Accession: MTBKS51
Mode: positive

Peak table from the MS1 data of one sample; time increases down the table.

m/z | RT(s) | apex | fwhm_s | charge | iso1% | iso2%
448.380 | 1041 | 1.2e2 | 14 | - | - | -
426.390 | 1041 | 9.4e1 | 4 | - | - | -
217.104 | 1041 | 8.4e1 | 18 | - | - | -
666.571 | 1041 | 8.1e1 | 5 | - | - | -
948.706 | 1041 | 7.2e1 | 4 | - | - | -
533.349 | 1041 | 7.1e1 | 8 | - | - | -
626.539 | 1041 | 1.5e2 | 6 | - | - | -
598.505 | 1041 | 1.3e2 | 3 | - | - | -
643.572 | 1041 | 1.0e2 | 5 | - | - | -
395.330 | 1041 | 1.0e2 | 7 | - | - | -
484.480 | 1041 | 1.0e2 | 6 | - | - | -
638.536 | 1041 | 9.3e1 | 7 | - | - | -
612.157 | 1041 | 8.1e1 | 4 | - | - | -
313.230 | 1041 | 7.0e1 | 6 | - | - | -
598.616 | 1041 | 6.7e1 | 5 | - | - | -
431.324 | 1041 | 6.5e1 | 19 | - | - | -
291.253 | 1041 | 5.6e1 | 3 | - | - | -
998.254 | 1041 | 4.8e1 | 5 | 1 | 87 | -
485.377 | 1042 | 1.5e2 | 21 | - | - | -
904.674 | 1042 | 1.2e2 | 6 | 1 | 67 | -
436.382 | 1042 | 1.2e2 | 21 | - | - | -
569.569 | 1042 | 1.2e2 | 36 | - | - | -
597.605 | 1042 | 1.1e2 | 3 | - | - | -
486.490 | 1042 | 4.9e1 | 10 | - | - | -
678.665 | 1042 | 1.5e2 | 9 | - | - | -
865.599 | 1042 | 1.0e2 | 5 | - | - | -
713.608 | 1042 | 8.5e1 | 6 | - | - | -
754.649 | 1042 | 8.2e1 | 5 | - | - | -
860.645 | 1043 | 1.5e2 | 6 | - | - | -
702.517 | 1043 | 1.4e2 | 5 | - | - | -
459.345 | 1043 | 1.1e2 | 15 | - | - | -
515.417 | 1043 | 1.1e2 | 15 | - | - | -
397.337 | 1043 | 1.0e2 | 28 | - | - | -
746.554 | 1043 | 9.3e1 | 13 | - | - | -
716.542 | 1043 | 7.8e1 | 6 | - | - | -
471.361 | 1043 | 7.5e1 | 7 | - | - | -
533.358 | 1043 | 6.6e1 | 3 | - | - | -
354.287 | 1043 | 5.9e1 | 7 | - | - | -
357.258 | 1043 | 1.4e2 | 6 | - | - | -
502.422 | 1043 | 1.3e2 | 30 | - | - | -
570.571 | 1043 | 8.1e1 | 4 | - | - | -
584.592 | 1043 | 7.9e1 | 7 | - | - | -
881.580 | 1043 | 6.3e1 | 2 | - | - | -
444.343 | 1043 | 6.1e1 | 5 | - | - | -
427.394 | 1043 | 5.8e1 | 13 | - | - | -
453.403 | 1044 | 1.3e2 | 18 | - | - | -
673.597 | 1044 | 1.2e2 | 7 | - | - | -
407.329 | 1044 | 1.2e2 | 23 | - | - | -
483.378 | 1044 | 9.2e1 | 7 | - | - | -
616.454 | 1044 | 8.8e1 | 8 | - | - | -
703.530 | 1044 | 8.4e1 | 5 | - | - | -
697.570 | 1044 | 7.4e1 | 4 | - | - | -
403.293 | 1044 | 5.6e1 | 3 | - | - | -
499.498 | 1044 | 5.6e1 | 8 | - | - | -
352.301 | 1044 | 5.5e1 | 16 | - | - | -
619.427 | 1044 | 4.8e1 | 5 | - | - | -
584.488 | 1044 | 1.4e2 | 6 | - | - | -
682.602 | 1044 | 1.4e2 | 5 | - | - | -
539.424 | 1044 | 6.6e1 | 5 | - | - | -
511.384 | 1044 | 6.3e1 | 10 | - | - | -
830.635 | 1044 | 6.0e1 | 5 | - | - | -
834.208 | 1044 | 5.1e1 | 8 | - | - | -
874.682 | 1044 | 5.0e1 | 3 | - | - | -
543.441 | 1045 | 1.3e2 | 36 | - | - | -
487.379 | 1045 | 1.3e2 | 6 | - | - | -
655.557 | 1045 | 1.2e2 | 14 | - | - | -
395.331 | 1045 | 9.8e1 | 25 | - | - | -
474.386 | 1045 | 9.8e1 | 5 | - | - | -
756.637 | 1045 | 8.9e1 | 3 | - | - | -
681.551 | 1045 | 7.8e1 | 6 | - | - | -
472.373 | 1045 | 6.5e1 | 4 | - | - | -
787.606 | 1045 | 5.9e1 | 3 | - | - | -
746.715 | 1045 | 5.8e1 | 12 | - | - | -
610.161 | 1045 | 4.8e1 | 6 | - | - | -
645.590 | 1045 | 1.2e2 | 12 | - | - | -
666.670 | 1045 | 1.0e2 | 4 | - | - | -
541.431 | 1045 | 8.6e1 | 3 | - | - | -
411.360 | 1045 | 8.2e1 | 11 | - | - | -
705.678 | 1045 | 6.7e1 | 8 | - | - | -
406.331 | 1045 | 6.2e1 | 4 | - | - | -
457.341 | 1045 | 6.0e1 | 7 | - | - | -
556.575 | 1045 | 5.4e1 | 4 | - | - | -
610.171 | 1045 | 4.8e1 | 6 | - | - | -
397.342 | 1046 | 9.4e1 | 8 | - | - | -
679.651 | 1046 | 9.2e1 | 4 | - | - | -
489.331 | 1046 | 8.6e1 | 5 | - | - | -
338.338 | 1046 | 8.6e1 | 13 | - | - | -
689.655 | 1046 | 7.3e1 | 21 | - | - | -
503.414 | 1046 | 1.3e2 | 3 | - | - | -
597.596 | 1046 | 1.2e2 | 14 | - | - | -
423.351 | 1046 | 9.3e1 | 4 | - | - | -
706.691 | 1046 | 7.4e1 | 5 | - | - | -
442.427 | 1046 | 7.4e1 | 14 | - | - | -
381.323 | 1046 | 5.9e1 | 8 | - | - | -
789.613 | 1046 | 5.0e1 | 4 | - | - | -
491.416 | 1047 | 1.5e2 | 4 | - | - | -
682.611 | 1047 | 1.2e2 | 4 | - | - | -
740.630 | 1047 | 1.0e2 | 6 | - | - | -
730.579 | 1047 | 9.1e1 | 8 | - | - | -
405.310 | 1047 | 8.1e1 | 6 | - | - | -
313.235 | 1047 | 7.0e1 | 5 | - | - | -
750.524 | 1047 | 6.0e1 | 7 | - | - | -
690.514 | 1047 | 5.7e1 | 4 | - | - | -
500.505 | 1047 | 5.3e1 | 8 | - | - | -
485.478 | 1047 | 4.5e1 | 8 | - | - | -
638.637 | 1047 | 1.5e2 | 5 | - | - | -
690.668 | 1047 | 1.3e2 | 5 | - | - | -
661.617 | 1047 | 1.2e2 | 8 | - | - | -
540.429 | 1047 | 9.2e1 | 2 | - | - | -
718.688 | 1047 | 8.2e1 | 12 | - | - | -
711.593 | 1047 | 7.5e1 | 9 | - | - | -
832.223 | 1047 | 7.5e1 | 16 | - | - | -
533.364 | 1047 | 6.5e1 | 4 | - | - | -
719.544 | 1047 | 6.4e1 | 6 | - | - | -
587.502 | 1048 | 1.5e2 | 5 | - | - | -
652.654 | 1048 | 1.3e2 | 13 | - | - | -
675.624 | 1048 | 1.1e2 | 4 | - | - | -
383.332 | 1048 | 7.1e1 | 5 | - | - | -
398.358 | 1048 | 6.8e1 | 11 | - | - | -
680.691 | 1048 | 6.8e1 | 6 | - | - | -
833.220 | 1048 | 6.7e1 | 16 | - | - | -
349.283 | 1048 | 4.5e1 | 6 | - | - | -
403.308 | 1048 | 3.6e1 | 5 | - | - | -
689.509 | 1048 | 1.2e2 | 8 | - | - | -
696.606 | 1048 | 1.0e2 | 7 | - | - | -
484.472 | 1048 | 9.9e1 | 6 | - | - | -
399.306 | 1048 | 7.4e1 | 5 | - | - | -
472.384 | 1048 | 7.3e1 | 2 | - | - | -
686.195 | 1048 | 5.9e1 | 4 | - | - | -
760.572 | 1048 | 5.8e1 | 5 | - | - | -
800.627 | 1048 | 5.4e1 | 10 | - | - | -
545.462 | 1049 | 1.4e2 | 24 | - | - | -
613.511 | 1049 | 1.3e2 | 7 | - | - | -
422.365 | 1049 | 1.2e2 | 28 | - | - | -
738.646 | 1049 | 7.6e1 | 4 | - | - | -
660.492 | 1049 | 5.7e1 | 5 | - | - | -
688.653 | 1049 | 1.5e2 | 3 | - | - | -
645.482 | 1049 | 1.1e2 | 8 | - | - | -
726.634 | 1049 | 9.6e1 | 7 | - | - | -
718.701 | 1049 | 8.4e1 | 3 | - | - | -
661.458 | 1049 | 8.1e1 | 5 | - | - | -
471.350 | 1049 | 7.0e1 | 9 | - | - | -
533.352 | 1049 | 5.8e1 | 3 | - | - | -
497.378 | 1049 | 5.4e1 | 4 | - | - | -
291.252 | 1049 | 4.9e1 | 7 | - | - | -
498.489 | 1050 | 1.4e2 | 19 | - | - | -
437.376 | 1050 | 1.0e2 | 25 | - | - | -
710.624 | 1050 | 9.8e1 | 8 | - | - | -
500.413 | 1050 | 9.3e1 | 4 | - | - | -
732.564 | 1050 | 7.0e1 | 6 | - | - | -
752.654 | 1050 | 6.1e1 | 12 | - | - | -
790.594 | 1050 | 5.9e1 | 7 | - | - | -
934.715 | 1050 | 5.1e1 | 3 | - | - | -
663.631 | 1050 | 1.1e2 | 4 | - | - | -
716.675 | 1050 | 1.1e2 | 17 | - | - | -
703.535 | 1050 | 9.3e1 | 6 | - | - | -
683.566 | 1050 | 9.1e1 | 4 | - | - | -
541.428 | 1050 | 8.6e1 | 4 | - | - | -
541.537 | 1050 | 8.5e1 | 4 | - | - | -
598.602 | 1050 | 7.9e1 | 5 | - | - | -
653.643 | 1050 | 7.4e1 | 6 | - | - | -
406.332 | 1050 | 6.7e1 | 18 | - | - | -
368.308 | 1050 | 6.1e1 | 9 | - | - | -
681.678 | 1050 | 5.4e1 | 3 | - | - | -
369.316 | 1050 | 4.1e1 | 5 | - | - | -
505.436 | 1051 | 1.5e2 | 28 | - | - | -
649.626 | 1051 | 1.4e2 | 5 | - | - | -
503.420 | 1051 | 1.2e2 | 3 | - | - | -
527.421 | 1051 | 1.1e2 | 9 | - | - | -
611.503 | 1051 | 1.1e2 | 15 | - | - | -
616.453 | 1051 | 9.4e1 | 5 | - | - | -
756.630 | 1051 | 8.7e1 | 5 | - | - | -
411.354 | 1051 | 8.6e1 | 11 | - | - | -
405.316 | 1051 | 8.1e1 | 7 | - | - | -
732.714 | 1051 | 6.3e1 | 8 | - | - | -
367.311 | 1051 | 5.0e1 | 9 | - | - | -
414.393 | 1051 | 4.6e1 | 4 | - | - | -
657.566 | 1051 | 1.3e2 | 7 | - | - | -
599.502 | 1051 | 1.2e2 | 6 | - | - | -
487.376 | 1051 | 1.2e2 | 8 | - | - | -
669.578 | 1051 | 1.2e2 | 7 | - | - | -
420.341 | 1051 | 9.1e1 | 5 | - | - | -
677.650 | 1051 | 7.1e1 | 2 | - | - | -
672.498 | 1051 | 6.0e1 | 4 | - | - | -
322.294 | 1051 | 4.7e1 | 4 | - | - | -
585.488 | 1052 | 1.4e2 | 9 | - | - | -
610.512 | 1052 | 1.3e2 | 4 | - | - | -
692.668 | 1052 | 1.3e2 | 5 | - | - | -
613.519 | 1052 | 1.1e2 | 4 | - | - | -
675.638 | 1052 | 1.0e2 | 10 | - | - | -
659.607 | 1052 | 9.0e1 | 3 | - | - | -
433.343 | 1052 | 8.4e1 | 30 | - | - | -
412.383 | 1052 | 7.3e1 | 32 | - | - | -
556.566 | 1052 | 6.9e1 | 9 | - | - | -
761.577 | 1052 | 6.1e1 | 4 | - | - | -
525.399 | 1052 | 5.6e1 | 10 | - | - | -
703.669 | 1052 | 5.5e1 | 7 | - | - | -
470.365 | 1052 | 5.2e1 | 3 | - | - | -
371.272 | 1052 | 4.8e1 | 6 | - | - | -
517.426 | 1052 | 1.5e2 | 4 | - | - | -
450.395 | 1052 | 1.5e2 | 29 | - | - | -
672.622 | 1052 | 1.5e2 | 4 | - | - | -
447.357 | 1052 | 1.2e2 | 11 | - | - | -
474.385 | 1052 | 1.1e2 | 9 | - | - | -
569.457 | 1052 | 9.0e1 | 7 | - | - | -
694.700 | 1052 | 8.3e1 | 10 | - | - | -
659.493 | 1052 | 8.0e1 | 8 | - | - | -
456.442 | 1052 | 7.9e1 | 15 | - | - | -
673.509 | 1052 | 6.9e1 | 6 | - | - | -
499.492 | 1052 | 6.3e1 | 9 | - | - | -
834.219 | 1052 | 5.8e1 | 5 | - | - | -
384.341 | 1052 | 5.6e1 | 7 | - | - | -
416.314 | 1052 | 5.1e1 | 4 | - | - | -
688.648 | 1053 | 1.3e2 | 14 | - | - | -
643.555 | 1053 | 1.3e2 | 9 | - | - | -
629.551 | 1053 | 1.3e2 | 6 | - | - | -
503.411 | 1053 | 1.3e2 | 4 | - | - | -
484.480 | 1053 | 1.2e2 | 8 | - | - | -
625.630 | 1053 | 1.1e2 | 11 | - | - | -
568.461 | 1053 | 9.4e1 | 6 | - | - | -
704.681 | 1053 | 9.1e1 | 6 | - | - | -
446.350 | 1053 | 8.9e1 | 4 | - | - | -
747.558 | 1053 | 8.5e1 | 4 | - | - | -
514.523 | 1053 | 6.7e1 | 15 | - | - | -
542.551 | 1053 | 6.5e1 | 16 | - | - | -
428.405 | 1053 | 5.7e1 | 9 | - | - | -
500.506 | 1053 | 5.5e1 | 3 | - | - | -
514.423 | 1053 | 1.1e2 | 18 | - | - | -
425.370 | 1053 | 1.1e2 | 22 | - | - | -
555.434 | 1053 | 7.0e1 | 3 | - | - | -
570.586 | 1053 | 6.8e1 | 10 | - | - | -
432.346 | 1053 | 6.3e1 | 9 | - | - | -
702.517 | 1054 | 1.1e2 | 14 | - | - | -
515.412 | 1054 | 9.5e1 | 4 | - | - | -
434.371 | 1054 | 9.1e1 | 5 | - | - | -
541.542 | 1054 | 8.2e1 | 9 | - | - | -
639.643 | 1054 | 7.8e1 | 13 | - | - | -
681.574 | 1054 | 7.0e1 | 5 | - | - | -
471.358 | 1054 | 6.6e1 | 5 | - | - | -
398.364 | 1054 | 6.3e1 | 14 | - | - | -
427.388 | 1054 | 5.6e1 | 6 | - | - | -
610.176 | 1054 | 4.9e1 | 3 | - | - | -
649.618 | 1054 | 1.3e2 | 18 | - | - | -
772.584 | 1054 | 7.8e1 | 5 | - | - | -
743.578 | 1054 | 4.7e1 | 4 | - | - | -
760.187 | 1054 | 4.6e1 | 2 | - | - | -
523.844 | 1055 | 8.9e1 | 7 | - | - | -
102.091 | 1055 | 7.4e1 | 24 | - | - | -
567.440 | 1055 | 6.7e1 | 7 | - | - | -
704.536 | 1055 | 6.0e1 | 7 | - | - | -
441.415 | 1055 | 5.6e1 | 5 | - | - | -
414.400 | 1055 | 4.5e1 | 7 | - | - | -
690.661 | 1055 | 1.4e2 | 5 | 1 | 57 | -
653.662 | 1055 | 6.0e1 | 6 | - | - | -
687.641 | 1055 | 6.0e1 | 5 | - | - | -
382.337 | 1055 | 5.7e1 | 6 | - | - | -
182.191 | 1055 | 4.7e1 | 7 | - | - | -
413.380 | 1055 | 3.8e1 | 5 | - | - | -
499.397 | 1056 | 1.0e2 | 6 | - | - | -
597.494 | 1056 | 1.0e2 | 3 | - | - | -
391.287 | 1056 | 9.1e1 | 18 | - | - | -
611.506 | 1056 | 8.9e1 | 4 | - | - | -
744.560 | 1056 | 7.3e1 | 6 | - | - | -
381.322 | 1056 | 6.0e1 | 10 | - | - | -
621.407 | 1056 | 6.0e1 | 8 | - | - | -
358.261 | 1056 | 5.1e1 | 4 | - | - | -
631.573 | 1056 | 1.4e2 | 4 | - | - | -
429.312 | 1056 | 1.2e2 | 26 | - | - | -
484.472 | 1056 | 1.0e2 | 5 | - | - | -
399.299 | 1056 | 8.3e1 | 4 | - | - | -
145.988 | 1056 | 5.7e1 | 4 | - | - | -
589.407 | 1056 | 5.0e1 | 6 | - | - | -
588.380 | 1056 | 4.6e1 | 3 | - | - | -
760.555 | 1056 | 4.4e1 | 5 | - | - | -
415.295 | 1057 | 1.3e2 | 25 | - | - | -
527.524 | 1057 | 8.6e1 | 11 | - | - | -
500.416 | 1057 | 8.0e1 | 4 | - | - | -
418.329 | 1057 | 6.0e1 | 18 | - | - | -
459.337 | 1057 | 1.5e2 | 5 | - | - | -
487.370 | 1057 | 1.3e2 | 5 | - | - | -
489.327 | 1057 | 1.3e2 | 6 | - | - | -
217.105 | 1057 | 1.2e2 | 22 | - | - | -
513.402 | 1057 | 1.2e2 | 4 | - | - | -
446.335 | 1057 | 1.1e2 | 4 | - | - | -
533.362 | 1057 | 1.0e2 | 11 | - | - | -
663.631 | 1057 | 9.9e1 | 3 | - | - | -
423.350 | 1057 | 9.2e1 | 5 | - | - | -
371.278 | 1057 | 8.6e1 | 6 | - | - | -
575.396 | 1057 | 7.4e1 | 6 | - | - | -
791.232 | 1057 | 7.3e1 | 5 | - | - | -
790.231 | 1057 | 6.8e1 | 5 | - | - | -
457.347 | 1057 | 6.4e1 | 5 | - | - | -
215.126 | 1057 | 6.1e1 | 15 | - | - | -
571.473 | 1058 | 1.4e2 | 5 | - | - | -
443.324 | 1058 | 1.2e2 | 8 | - | - | -
429.307 | 1058 | 1.0e2 | 6 | - | - | -
697.601 | 1058 | 9.3e1 | 8 | - | - | -
432.337 | 1058 | 5.7e1 | 4 | - | - | -
359.227 | 1058 | 5.1e1 | 4 | - | - | -
416.306 | 1058 | 4.7e1 | 6 | - | - | -
229.139 | 1058 | 4.7e1 | 8 | - | - | -
567.552 | 1058 | 1.5e2 | 5 | - | - | -
641.534 | 1058 | 1.2e2 | 3 | - | - | -
540.437 | 1058 | 1.1e2 | 6 | - | - | -
591.395 | 1058 | 7.1e1 | 3 | - | - | -
427.394 | 1058 | 4.5e1 | 5 | - | - | -
405.307 | 1059 | 7.6e1 | 7 | - | - | -
727.617 | 1059 | 7.5e1 | 8 | - | - | -
707.480 | 1059 | 6.7e1 | 4 | - | - | -
505.311 | 1059 | 5.0e1 | 3 | - | - | -
633.598 | 1059 | 1.3e2 | 3 | - | - | -
645.592 | 1059 | 1.2e2 | 6 | - | - | -
474.389 | 1059 | 1.1e2 | 9 | - | - | -
583.473 | 1059 | 1.0e2 | 10 | - | - | -
740.629 | 1059 | 8.7e1 | 5 | - | - | -
617.557 | 1060 | 1.5e2 | 10 | - | - | -
671.576 | 1060 | 1.3e2 | 7 | - | - | -
467.424 | 1060 | 1.3e2 | 6 | - | - | -
661.476 | 1060 | 8.2e1 | 5 | - | - | -
719.541 | 1060 | 6.9e1 | 7 | - | - | -
750.515 | 1060 | 4.9e1 | 4 | - | - | -
515.417 | 1060 | 1.2e2 | 12 | - | - | -
643.566 | 1060 | 1.1e2 | 9 | - | - | -
448.381 | 1060 | 1.1e2 | 10 | - | - | -
483.453 | 1060 | 1.0e2 | 7 | - | - | -
217.107 | 1060 | 1.0e2 | 6 | - | - | -
470.462 | 1060 | 9.9e1 | 4 | - | - | -
669.566 | 1060 | 9.3e1 | 3 | - | - | -
703.535 | 1060 | 8.9e1 | 5 | - | - | -
499.501 | 1060 | 4.5e1 | 6 | - | - | -
654.567 | 1061 | 1.4e2 | 4 | - | - | -
461.372 | 1061 | 1.2e2 | 9 | - | - | -
597.593 | 1061 | 1.0e2 | 10 | - | - | -
691.665 | 1061 | 7.8e1 | 9 | - | - | -
679.666 | 1061 | 7.8e1 | 4 | - | - | -
553.424 | 1061 | 7.0e1 | 7 | - | - | -
653.660 | 1061 | 5.7e1 | 6 | - | - | -
691.493 | 1061 | 5.5e1 | 3 | - | - | -
749.549 | 1061 | 5.3e1 | 3 | - | - | -
682.605 | 1061 | 1.4e2 | 4 | - | - | -
627.526 | 1061 | 1.3e2 | 5 | - | - | -
631.575 | 1061 | 1.3e2 | 2 | - | - | -
637.633 | 1061 | 1.3e2 | 8 | - | - | -
718.699 | 1061 | 1.0e2 | 8 | - | - | -
673.607 | 1061 | 9.6e1 | 7 | - | - | -
555.441 | 1061 | 8.7e1 | 7 | - | - | -
610.178 | 1061 | 5.5e1 | 4 | - | - | -
482.820 | 1061 | 5.1e1 | 10 | - | - | -
707.698 | 1061 | 5.0e1 | 6 | - | - | -
491.420 | 1062 | 1.5e2 | 13 | - | - | -
557.450 | 1062 | 1.5e2 | 5 | - | - | -
613.512 | 1062 | 1.4e2 | 14 | - | - | -
597.484 | 1062 | 1.2e2 | 4 | - | - | -
611.498 | 1062 | 9.1e1 | 6 | - | - | -
412.375 | 1062 | 9.0e1 | 8 | - | - | -
587.363 | 1062 | 6.2e1 | 4 | - | - | -
688.515 | 1062 | 5.9e1 | 4 | - | - | -
834.219 | 1062 | 3.8e1 | 7 | - | - | -
712.614 | 1062 | 1.4e2 | 25 | - | - | -
467.417 | 1062 | 1.4e2 | 9 | - | - | -
447.353 | 1062 | 1.3e2 | 13 | - | - | -
436.380 | 1062 | 1.2e2 | 13 | - | - | -
680.678 | 1062 | 1.0e2 | 3 | - | - | -
460.371 | 1062 | 8.3e1 | 6 | - | - | -
430.319 | 1062 | 5.1e1 | 12 | - | - | -
800.621 | 1062 | 4.5e1 | 6 | - | - | -
422.365 | 1063 | 1.1e2 | 6 | - | - | -
746.567 | 1063 | 9.7e1 | 8 | - | - | -
471.360 | 1063 | 6.9e1 | 6 | - | - | -
472.377 | 1063 | 6.8e1 | 6 | - | - | -
402.283 | 1063 | 5.8e1 | 5 | - | - | -
354.291 | 1063 | 5.6e1 | 5 | - | - | -
511.487 | 1063 | 1.5e2 | 13 | - | - | -
599.501 | 1063 | 1.4e2 | 6 | - | - | -
641.547 | 1063 | 1.4e2 | 6 | - | - | -
647.608 | 1063 | 1.3e2 | 8 | - | - | -
649.628 | 1063 | 1.3e2 | 6 | - | - | -
704.682 | 1063 | 1.0e2 | 9 | - | - | -
555.445 | 1063 | 8.8e1 | 5 | - | - | -
486.387 | 1063 | 8.4e1 | 10 | - | - | -
598.605 | 1063 | 7.5e1 | 6 | - | - | -
679.549 | 1063 | 5.4e1 | 3 | - | - | -
418.332 | 1063 | 4.4e1 | 5 | - | - | -
633.591 | 1064 | 1.5e2 | 5 | - | - | -
626.550 | 1064 | 1.5e2 | 6 | - | - | -
678.666 | 1064 | 1.3e2 | 8 | - | - | -
682.599 | 1064 | 1.3e2 | 7 | - | - | -
443.329 | 1064 | 1.2e2 | 45 | - | - | -
273.166 | 1064 | 1.2e2 | 9 | - | - | -
408.349 | 1064 | 1.1e2 | 4 | - | - | -
726.619 | 1064 | 1.1e2 | 3 | - | - | -
411.355 | 1064 | 1.1e2 | 11 | - | - | -
666.675 | 1064 | 1.0e2 | 8 | - | - | -
469.439 | 1064 | 9.5e1 | 8 | - | - | -
669.570 | 1064 | 9.0e1 | 3 | - | - | -
652.544 | 1064 | 8.6e1 | 7 | - | - | -
497.367 | 1064 | 6.7e1 | 6 | - | - | -
424.366 | 1064 | 1.5e2 | 10 | - | - | -
481.436 | 1064 | 1.5e2 | 29 | - | - | -
451.389 | 1064 | 1.4e2 | 44 | - | - | -
